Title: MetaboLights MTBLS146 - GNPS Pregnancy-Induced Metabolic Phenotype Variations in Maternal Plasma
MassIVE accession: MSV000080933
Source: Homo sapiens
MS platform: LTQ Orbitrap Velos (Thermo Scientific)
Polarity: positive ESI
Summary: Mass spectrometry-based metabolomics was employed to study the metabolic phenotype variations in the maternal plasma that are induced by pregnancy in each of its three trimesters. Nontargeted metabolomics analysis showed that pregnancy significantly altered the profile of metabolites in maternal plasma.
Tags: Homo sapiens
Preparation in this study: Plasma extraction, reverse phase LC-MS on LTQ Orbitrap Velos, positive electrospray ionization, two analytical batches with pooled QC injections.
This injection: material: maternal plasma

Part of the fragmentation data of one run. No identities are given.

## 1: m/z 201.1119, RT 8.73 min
183.092 100
129.057 93
111.119 29
155.066 10
147.105 7
169.061 6
173.203 5
171.023 5
101.119 4
157.022 4
184.157 2
165.149 2
153.168 2
186.124 2
158.104 1

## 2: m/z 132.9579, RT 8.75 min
88.961 100
101.008 46
86.119 26
87.075 24
105.059 15
88.066 7
90.032 6
91.097 5
115.037 4
97.086 3
100.049 2
72.959 1
119.075 1

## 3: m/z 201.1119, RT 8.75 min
183.123 100
129.077 96
111.100 28
155.046 9
147.085 7
169.016 5
171.020 5
101.106 4
184.102 4
173.095 3
157.058 3
159.053 2
172.121 2
153.155 2
165.099 2
145.137 1
186.174 1

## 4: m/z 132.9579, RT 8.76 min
88.990 100
101.004 52
87.086 24
86.117 22
105.054 16
88.089 8
115.122 6
90.010 6
91.128 3
97.117 3
119.049 2
103.139 2
100.024 2
73.062 1

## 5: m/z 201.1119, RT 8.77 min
183.109 100
129.095 92
111.102 28
155.032 8
169.042 6
147.102 6
184.082 6
101.102 5
171.052 4
173.196 3
157.110 3
186.114 2
165.127 2
153.108 2
159.126 1
145.092 1
137.127 1
131.122 1

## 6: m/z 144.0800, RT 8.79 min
112.108 100
126.137 47
127.162 38
117.053 37
100.998 14
99.026 12
111.060 11
102.080 9
100.073 7
113.146 7
115.097 4
85.077 4
108.111 2
103.112 2

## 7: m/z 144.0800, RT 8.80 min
127.118 100
112.096 95
98.119 87
126.148 73
116.061 27
101.014 26
99.050 25
100.076 15
102.124 6
129.106 5
113.107 4
128.114 3
103.062 3
104.003 2
114.105 1
58.090 1
106.967 1

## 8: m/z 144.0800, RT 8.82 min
117.077 100
98.111 91
127.127 91
116.132 50
88.082 15
57.052 11
114.978 9
111.140 9
99.983 9
97.068 5
101.037 4
112.999 4
128.097 3
121.148 3

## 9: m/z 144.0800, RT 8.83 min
127.098 100
126.107 28
99.132 19
101.063 6
128.106 4
136.151 2
113.126 2
85.011 1

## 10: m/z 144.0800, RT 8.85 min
117.135 100
112.109 38
116.097 25
101.106 21
111.076 18
84.993 10
109.061 5
100.056 5

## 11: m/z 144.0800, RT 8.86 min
127.116 100
117.134 53
126.114 45
112.119 44
101.006 12
111.138 5
128.113 2

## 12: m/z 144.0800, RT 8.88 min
127.085 100
112.115 35
116.132 24
99.129 21
101.102 16
118.161 13
121.915 5
100.043 2
115.019 1
103.033 1

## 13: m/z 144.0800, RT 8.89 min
127.021 100
99.103 15
98.126 9
129.111 3
73.018 3
74.068 3
101.016 2
128.108 2

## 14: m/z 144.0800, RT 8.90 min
127.134 100
99.040 31
112.077 28
98.113 24
126.094 13
118.131 10
85.031 3
109.108 3
97.064 2
71.067 2
114.089 2
68.024 1

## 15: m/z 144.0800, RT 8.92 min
127.044 100
126.135 22
84.085 19
101.023 12
102.142 6
113.064 4
105.141 3
86.094 2
85.006 2
118.101 2

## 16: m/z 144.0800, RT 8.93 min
127.155 100
112.085 31
98.101 23
99.055 22
84.085 18
117.114 15
126.129 12
111.029 7
88.107 6
113.050 5
122.146 4
115.079 4
128.009 4
108.093 1

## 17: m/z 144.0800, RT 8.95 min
127.012 100
112.143 34
99.110 25
84.068 17
117.145 14
126.150 13
101.070 10
118.160 6
115.059 4
102.119 4
111.077 4
130.095 3
122.133 3
85.105 3
100.027 2
103.104 1

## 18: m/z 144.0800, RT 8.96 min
127.062 100
112.059 40
99.039 34
126.081 15
116.158 9
101.075 7
88.121 5
117.157 5
115.073 4
102.996 3
84.998 2
113.072 2
107.963 2
129.138 2
128.048 2
97.098 2
83.082 2
100.066 2

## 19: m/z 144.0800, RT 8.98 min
127.108 100
112.124 36
99.079 33
126.128 18
117.085 9
85.110 7
101.129 6
102.089 3
113.138 1

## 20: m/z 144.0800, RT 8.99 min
127.084 100
112.073 37
99.135 30
126.134 26
84.086 19
116.079 14
101.119 9
100.067 5
88.107 5
102.048 4
113.118 2
58.065 2
109.121 2
60.085 1
71.082 1

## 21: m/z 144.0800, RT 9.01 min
127.040 100
99.129 32
112.101 30
126.084 16
98.097 16
84.101 10
102.123 5
85.061 4
111.119 4
115.120 3
114.124 2
109.089 2
113.009 2
103.050 2

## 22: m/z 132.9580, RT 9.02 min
89.021 100
101.032 62
87.100 28
105.100 17
89.992 7
115.050 6
97.107 2
118.987 1

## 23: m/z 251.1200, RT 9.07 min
222.979 100
218.984 24
233.109 17
204.918 11
207.097 7
191.094 6
208.998 5
206.110 4
193.203 4
215.172 3
194.176 3
237.069 3
167.161 2
175.083 2
223.784 2
135.145 2
179.138 1
181.233 1
221.124 1
208.258 1
234.131 1
123.146 1
177.129 1

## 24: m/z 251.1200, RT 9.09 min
223.006 100
219.001 23
233.155 19
204.994 10
207.058 6
191.024 4
209.021 4
237.129 3
206.088 2
193.185 2
194.142 2
208.162 1
215.145 1
177.180 1
163.106 1
175.105 1
220.116 1
195.010 1
149.038 1

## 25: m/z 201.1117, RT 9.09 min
183.095 100
129.082 84
111.114 26
169.054 8
147.091 5
173.171 5
155.022 5
157.029 4
186.139 3
171.099 3
184.092 2
165.179 2
153.094 2
158.091 1
172.118 1
145.098 1
159.038 1
187.165 1

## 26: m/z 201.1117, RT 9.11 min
183.080 100
129.054 90
111.102 25
147.057 8
169.033 6
173.155 5
155.033 5
170.981 4
157.127 4
101.061 3
186.114 3
165.074 2
184.075 2
153.162 2
159.086 2
145.108 2
182.032 2
160.105 1
172.086 1
187.099 1

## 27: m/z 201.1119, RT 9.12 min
183.056 100
129.065 86
111.079 27
147.063 7
169.074 7
155.108 5
173.131 5
156.996 3
170.967 3
186.074 3
184.042 3
165.082 2
160.130 2
143.073 2
145.151 2
153.160 1
88.120 1
172.092 1

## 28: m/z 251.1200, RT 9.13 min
223.007 100
219.024 23
233.174 16
204.989 10
207.085 7
191.051 7
237.165 3
215.211 2
209.029 2
194.217 2
174.975 2
193.233 2
206.159 2
208.229 1
189.171 1
223.892 1
221.209 1

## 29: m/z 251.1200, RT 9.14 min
223.024 100
219.048 22
233.187 17
204.958 8
207.045 6
191.049 4
209.094 4
237.054 3
189.093 2
193.165 2
175.105 2
206.151 2
194.165 2
221.186 2
236.059 1
215.199 1
195.084 1
167.116 1

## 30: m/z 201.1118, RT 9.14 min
183.099 100
129.049 89
111.096 27
173.081 7
169.027 7
155.133 7
147.084 6
101.102 4
157.057 3
171.004 3
186.217 3
165.085 3
153.086 2
184.104 2
145.170 1
156.193 1
160.100 1
172.121 1
